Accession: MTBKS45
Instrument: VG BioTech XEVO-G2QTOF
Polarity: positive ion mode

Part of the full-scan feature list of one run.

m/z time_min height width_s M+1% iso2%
171.153 11.75 4.2e2 1 - -
372.314 11.75 2.7e2 1 - -
234.021 11.75 4.8e2 3 - -
174.124 11.75 3.2e2 2 - -
411.274 11.75 3.1e2 1 - -
607.296 11.76 4.3e2 3 - -
289.142 11.76 4.5e2 2 - -
591.379 11.76 2.8e2 1 - -
372.322 11.76 2.7e2 1 - -
174.128 11.76 5.4e2 2 - -
431.237 11.76 4.6e2 1 - -
182.190 11.76 5.6e2 2 - -
122.924 11.76 2.8e2 2 - -
170.096 11.77 5.0e2 3 - -
215.126 11.77 5.5e2 7 - -
338.344 11.77 2.8e2 4 - -
130.160 11.78 4.1e2 1 - -
217.102 11.78 3.9e2 1 - -
229.147 11.78 3.4e2 1 - -
785.451 11.78 3.3e2 1 - -
170.097 11.78 4.1e2 1 - -
158.096 11.78 2.7e2 1 - -
217.107 11.78 3.9e2 5 - -
249.204 11.78 2.7e2 1 - -
765.505 11.78 2.7e2 1 - -
331.213 11.79 2.7e2 0 - -
785.463 11.79 3.5e2 1 73 -
231.103 11.79 4.2e2 2 - -
171.153 11.79 5.2e2 2 - -
233.081 11.79 4.3e2 1 - -
503.335 11.79 2.8e2 1 - -
174.129 11.80 4.6e2 2 - -
233.076 11.80 3.8e2 2 - -
371.316 11.80 3.2e2 1 - -
170.097 11.80 5.2e2 2 - -
149.021 11.80 3.0e2 1 - -
459.310 11.81 2.8e2 1 - -
196.065 11.81 4.8e2 3 - -
607.292 11.81 3.4e2 1 - -
139.915 11.82 3.1e2 2 - -
289.137 11.82 2.8e2 1 - -
146.981 11.82 6.3e2 12 - -
234.020 11.82 5.7e2 3 - -
368.302 11.82 3.4e2 2 - -
207.160 11.82 3.1e2 2 - -
280.251 11.82 2.8e2 2 - -
115.086 11.82 2.7e2 1 - -
279.102 11.83 2.9e2 1 - -
392.290 11.83 2.7e2 1 - -
187.123 11.83 2.8e2 1 - -
607.290 11.83 2.8e2 1 - -
102.127 11.83 3.1e2 2 - -
231.099 11.84 3.8e2 2 - -
249.206 11.84 4.6e2 1 - -
245.115 11.84 6.0e2 1 - -
217.106 11.84 4.2e2 1 - -
229.141 11.84 5.9e2 4 - -
371.256 11.84 3.1e2 1 - -
112.087 11.84 4.4e2 1 - -
635.407 11.84 2.8e2 1 - -
170.095 11.85 4.1e2 1 - -
189.054 11.85 2.8e2 2 - -
422.309 11.85 3.3e2 1 - -
170.097 11.85 4.9e2 4 - -
327.193 11.85 3.2e2 1 - -
229.144 11.86 5.1e2 1 - -
413.307 11.86 3.1e2 2 29 -
430.248 11.86 2.9e2 1 - -
271.973 11.86 2.8e2 2 - -
102.091 11.86 2.6e2 1 - -
196.062 11.87 3.7e2 1 - -
217.111 11.87 2.7e2 1 - -
158.097 11.88 3.4e2 4 - -
233.079 11.88 5.7e2 3 - -
196.066 11.88 4.6e2 1 - -
249.207 11.88 4.2e2 1 - -
368.297 11.88 4.0e2 1 - -
289.142 11.89 4.5e2 2 - -
368.307 11.89 4.2e2 0 - -
215.120 11.89 2.7e2 1 - -
149.024 11.89 3.2e2 0 - -
234.020 11.89 5.3e2 2 - -
354.285 11.89 3.8e2 1 - -
215.129 11.90 3.2e2 1 - -
196.062 11.90 3.6e2 1 - -
289.149 11.90 3.7e2 2 - -
173.082 11.90 3.5e2 1 - -
368.302 11.91 3.2e2 2 - -
196.065 11.91 3.6e2 1 - -
103.956 11.91 2.7e2 3 - -
371.257 11.91 3.1e2 2 - -
262.178 11.92 2.8e2 1 - -
173.079 11.92 2.6e2 2 - -
457.270 11.92 4.2e2 1 - -
104.109 11.92 2.7e2 1 - -
391.284 11.92 3.2e2 1 - -
429.228 11.92 2.7e2 1 - -
249.203 11.92 2.6e2 2 - -
234.022 11.93 5.8e2 1 - -
457.279 11.93 4.8e2 1 - -
182.190 11.93 4.6e2 6 - -
174.127 11.93 6.2e2 5 - -
327.194 11.94 2.6e2 1 - -
171.149 11.94 5.3e2 2 - -
112.086 11.94 3.8e2 1 - -
233.083 11.95 4.9e2 2 - -
229.141 11.95 5.6e2 6 - -
130.160 11.95 2.8e2 2 - -
115.086 11.96 3.0e2 1 - -
196.063 11.96 4.6e2 3 - -
591.385 11.96 3.5e2 1 - -
375.215 11.96 6.1e2 1 - -
231.099 11.96 3.6e2 4 - -
215.128 11.96 4.5e2 1 - -
171.149 11.96 5.0e2 4 - -
458.272 11.96 3.1e2 1 - -
359.240 11.96 3.1e2 1 - -
245.113 11.97 4.8e2 1 - -
173.079 11.98 2.7e2 2 - -
217.104 11.98 4.5e2 6 - -
187.129 11.98 3.2e2 1 - -
234.016 11.98 4.0e2 2 - -
251.187 11.98 3.2e2 1 - -
391.286 11.98 4.2e2 2 30 -
271.975 11.99 3.4e2 1 - -
409.275 11.99 2.7e2 1 - -
359.239 11.99 2.9e2 2 - -
429.235 12.00 4.7e2 1 - -
170.096 12.00 4.4e2 7 - -
234.021 12.00 3.9e2 1 - -
215.126 12.00 6.5e2 2 - -
174.128 12.00 5.6e2 1 - -
419.318 12.00 5.4e2 5 - -
139.912 12.00 2.9e2 1 - -
354.289 12.00 2.9e2 1 - -
158.097 12.00 2.7e2 3 - -
419.311 12.01 5.4e2 2 - -
215.124 12.01 4.9e2 2 - -
429.243 12.01 4.8e2 2 - -
130.159 12.01 3.6e2 1 - -
234.020 12.02 3.6e2 1 - -
233.079 12.02 4.1e2 3 - -
391.281 12.02 2.9e2 0 - -
196.063 12.03 4.1e2 1 - -
170.100 12.03 3.4e2 1 - -
233.077 12.04 4.1e2 1 - -
289.141 12.04 4.2e2 1 - -
179.063 12.05 2.9e2 0 - -
173.077 12.05 2.9e2 1 - -
340.347 12.05 5.1e2 2 - -
391.284 12.05 3.0e2 1 - -
102.128 12.05 3.4e2 2 - -
170.098 12.05 4.2e2 3 - -
368.303 12.05 3.7e2 2 - -
266.155 12.06 5.7e2 1 - -
245.113 12.06 4.6e2 1 - -
217.104 12.06 5.9e2 1 - -
215.127 12.06 4.9e2 2 - -
249.206 12.06 4.4e2 1 - -
354.284 12.06 4.3e2 2 - -
174.125 12.06 3.7e2 1 - -
158.096 12.06 2.7e2 2 - -
228.193 12.06 4.1e2 2 - -
415.278 12.07 2.9e2 1 - -
422.305 12.07 2.7e2 1 - -
327.190 12.07 3.3e2 1 - -
217.107 12.07 6.0e2 1 - -
321.315 12.07 3.2e2 1 - -
250.179 12.07 3.2e2 2 - -
233.081 12.08 4.6e2 3 - -
171.151 12.08 3.1e2 1 - -
419.305 12.08 2.6e2 1 - -
249.210 12.08 3.6e2 1 - -
354.286 12.08 3.2e2 1 - -
249.207 12.08 3.3e2 1 - -
158.094 12.09 3.6e2 3 - -
339.351 12.09 5.8e2 0 - -
251.187 12.10 3.2e2 1 - -
419.312 12.10 2.9e2 1 32 -
173.079 12.10 2.6e2 2 - -
368.301 12.10 2.8e2 2 - -
170.094 12.10 4.0e2 1 - -
104.107 12.10 4.0e2 1 - -
182.190 12.10 6.4e2 1 - -
289.141 12.10 4.9e2 1 - -
102.127 12.10 2.7e2 2 - -
429.238 12.10 5.1e2 2 - -
591.381 12.11 3.0e2 1 - -
196.063 12.11 3.8e2 2 - -
130.160 12.11 5.4e2 1 - -
339.342 12.11 5.3e2 1 - -
391.286 12.11 4.5e2 3 - -
232.017 12.11 3.1e2 3 - -
207.159 12.11 2.7e2 1 - -
354.280 12.11 2.9e2 1 - -
457.274 12.12 3.9e2 1 24 -
249.204 12.12 2.8e2 1 - -
233.079 12.12 6.3e2 2 - -
102.091 12.12 2.8e2 3 - -
112.087 12.12 4.0e2 2 - -
234.018 12.12 4.3e2 4 - -
217.101 12.13 3.4e2 1 - -
158.097 12.13 3.1e2 3 - -
429.243 12.13 5.1e2 2 - -
368.300 12.14 3.3e2 3 - -
171.149 12.14 4.8e2 2 - -
231.098 12.14 3.2e2 1 - -
174.125 12.14 4.1e2 1 - -
229.142 12.14 6.5e2 1 - -
684.208 12.15 2.7e2 1 - -
289.141 12.15 3.9e2 2 - -
249.208 12.15 3.8e2 2 - -
102.127 12.15 4.2e2 1 - -
368.305 12.15 2.9e2 1 - -
174.128 12.16 5.2e2 3 - -
115.086 12.16 3.1e2 1 - -
122.924 12.16 2.8e2 1 - -
217.106 12.16 5.0e2 2 - -
232.015 12.16 2.6e2 2 - -
231.096 12.16 3.1e2 1 - -
233.082 12.16 4.3e2 2 - -
705.135 12.16 3.9e2 2 - -
249.205 12.17 3.2e2 1 - -
158.094 12.17 2.9e2 1 - -
368.293 12.17 2.6e2 1 - -
698.214 12.17 3.5e2 2 - -
196.065 12.17 2.9e2 1 - -
368.298 12.17 4.2e2 1 - -
170.094 12.17 3.8e2 0 - -
251.186 12.17 3.6e2 1 - -
271.976 12.17 3.3e2 1 - -
354.289 12.17 2.6e2 1 - -
231.100 12.18 3.1e2 1 - -
232.018 12.18 2.9e2 0 - -
289.139 12.19 5.9e2 1 - -
705.128 12.19 4.0e2 1 68 -
187.127 12.19 2.8e2 1 - -
130.157 12.19 3.7e2 1 - -
249.204 12.19 3.3e2 1 - -
359.244 12.20 3.3e2 2 - -
684.202 12.20 3.8e2 2 - -
158.097 12.20 3.5e2 2 - -
234.019 12.20 4.7e2 3 - -
231.104 12.20 2.7e2 1 - -
171.152 12.20 3.8e2 1 - -
207.160 12.20 2.9e2 1 - -
705.137 12.21 2.7e2 1 51 -
217.105 12.21 5.5e2 3 - -
170.097 12.21 4.5e2 2 - -
262.184 12.21 3.2e2 0 - -
171.147 12.21 3.1e2 2 - -
174.128 12.22 5.3e2 1 - -
182.190 12.22 4.9e2 6 - -
122.924 12.22 3.3e2 1 - -
115.085 12.22 2.9e2 1 - -
368.302 12.22 4.4e2 1 - -
249.207 12.22 4.0e2 1 - -
429.239 12.23 6.5e2 0 31 -
229.139 12.23 4.7e2 1 - -
139.912 12.23 2.7e2 0 - -
273.160 12.24 2.9e2 1 - -
171.150 12.24 4.9e2 6 - -
368.296 12.24 3.1e2 3 - -
234.021 12.25 6.0e2 2 - -
174.130 12.27 4.4e2 3 - -
104.107 12.27 3.7e2 5 - -
130.158 12.27 3.5e2 2 - -
249.206 12.27 4.1e2 1 - -
280.096 12.28 2.7e2 3 - -
233.081 12.28 4.6e2 1 - -
170.097 12.28 3.5e2 4 - -
231.100 12.28 4.3e2 6 - -
415.283 12.28 3.3e2 1 - -
429.239 12.29 5.1e2 3 - -
170.095 12.29 4.6e2 1 21 -
174.127 12.29 6.5e2 1 - -
289.142 12.29 5.2e2 1 - -
338.341 12.29 3.2e2 2 - -
359.241 12.30 3.3e2 1 - -
422.303 12.30 2.7e2 4 - -
112.090 12.30 3.2e2 0 - -
171.148 12.30 2.8e2 1 - -
249.206 12.30 3.8e2 3 - -
158.100 12.30 3.3e2 1 - -
101.072 12.30 6.2e2 1 - -
429.251 12.31 4.8e2 1 - -
229.142 12.31 5.6e2 1 - -
130.161 12.31 3.8e2 2 - -
182.192 12.31 3.9e2 1 - -
196.066 12.31 3.0e2 2 - -
233.079 12.32 4.5e2 4 - -
112.086 12.32 4.0e2 2 - -
170.095 12.32 3.2e2 1 - -
289.137 12.32 2.8e2 0 - -
231.101 12.33 3.7e2 2 - -
187.130 12.33 3.4e2 0 - -
289.147 12.33 5.0e2 1 - -
231.097 12.33 3.3e2 1 - -
102.092 12.33 2.7e2 2 - -
234.023 12.33 2.6e2 1 - -
229.141 12.33 5.5e2 1 - -
234.017 12.33 4.2e2 1 - -
217.105 12.34 5.7e2 4 - -
415.284 12.34 4.1e2 1 - -
245.113 12.34 6.5e2 1 - -
249.209 12.34 4.1e2 1 - -
632.128 12.34 3.1e2 1 - -
289.143 12.35 3.4e2 2 - -
102.128 12.35 3.1e2 1 - -
612.197 12.35 3.0e2 1 - -
633.114 12.35 5.0e2 4 - -
170.096 12.35 4.2e2 1 - -
632.106 12.35 4.2e2 1 - -
234.021 12.35 3.8e2 1 - -
613.179 12.35 2.6e2 1 - -
158.094 12.35 3.7e2 1 - -
371.250 12.35 2.7e2 1 - -
429.251 12.36 5.0e2 0 - -
232.014 12.36 2.9e2 1 - -
217.103 12.36 3.0e2 1 - -
632.115 12.36 6.0e2 4 - -
112.085 12.37 4.6e2 1 - -
429.238 12.37 4.4e2 1 - -
139.916 12.37 3.7e2 2 - -
174.125 12.37 3.6e2 1 - -
613.178 12.37 2.7e2 2 - -
146.981 12.37 6.5e2 2 - -
217.103 12.37 3.4e2 1 - -
612.182 12.38 5.7e2 2 - -
429.231 12.38 2.7e2 1 - -
233.080 12.39 4.2e2 2 - -
624.189 12.39 3.5e2 1 - -
391.287 12.39 2.6e2 3 - -
287.165 12.40 6.1e2 1 - -
249.207 12.40 4.4e2 1 - -
368.301 12.40 4.1e2 2 - -
187.128 12.40 3.5e2 1 - -
102.127 12.40 3.4e2 1 - -
610.189 12.41 6.0e2 1 - -
104.108 12.41 3.1e2 1 - -
422.299 12.41 2.8e2 1 - -
375.221 12.41 4.4e2 1 - -
429.239 12.41 6.0e2 3 16 -
229.142 12.42 6.3e2 4 - -
289.144 12.42 3.9e2 1 - -
368.295 12.42 3.0e2 1 - -
196.065 12.42 2.7e2 1 - -
422.305 12.42 3.0e2 1 - -
459.307 12.43 3.0e2 1 - -
122.925 12.43 3.2e2 1 - -
182.195 12.43 3.1e2 1 - -
289.136 12.43 2.7e2 1 - -
368.301 12.43 3.9e2 1 39 -
229.144 12.43 6.2e2 2 - -
130.158 12.44 3.6e2 2 - -
391.285 12.44 2.7e2 3 - -
233.080 12.44 4.1e2 2 - -
289.140 12.44 3.9e2 1 - -
429.245 12.44 4.9e2 1 - -
112.086 12.44 3.4e2 1 - -
158.095 12.45 3.5e2 1 16 -
232.018 12.45 3.4e2 1 - -
170.096 12.45 5.1e2 3 - -
234.018 12.45 4.0e2 4 - -
429.238 12.45 5.1e2 1 - -
170.099 12.46 4.5e2 1 - -
279.090 12.46 5.3e2 1 21 -
289.146 12.46 3.6e2 1 - -
338.342 12.46 3.0e2 1 - -
257.136 12.46 3.1e2 4 - -
429.242 12.47 4.5e2 1 - -
122.923 12.47 3.1e2 1 - -
158.097 12.47 3.8e2 1 - -
171.150 12.47 5.8e2 3 - -
279.096 12.47 5.7e2 1 - -
229.143 12.48 5.6e2 0 - -
112.086 12.48 4.0e2 1 - -
429.252 12.48 3.2e2 1 - -
233.078 12.49 4.5e2 1 - -
231.098 12.49 4.4e2 1 - -
249.208 12.49 5.1e2 1 - -
173.078 12.49 2.8e2 1 - -
207.159 12.49 2.7e2 2 - -
232.016 12.49 3.0e2 1 - -
429.242 12.49 5.2e2 1 - -
139.914 12.49 3.7e2 3 - -
102.129 12.49 4.0e2 1 - -
359.237 12.50 2.9e2 1 - -
391.287 12.50 2.8e2 6 - -
170.093 12.50 3.1e2 1 - -
422.300 12.50 3.2e2 1 - -
196.065 12.50 3.1e2 2 - -
231.101 12.50 4.9e2 3 - -
182.190 12.51 4.4e2 6 - -
289.139 12.51 3.8e2 2 - -
174.130 12.51 4.3e2 2 - -
195.120 12.52 2.7e2 1 - -
289.143 12.52 3.9e2 2 - -
249.209 12.52 3.1e2 1 - -
459.304 12.52 2.6e2 1 - -
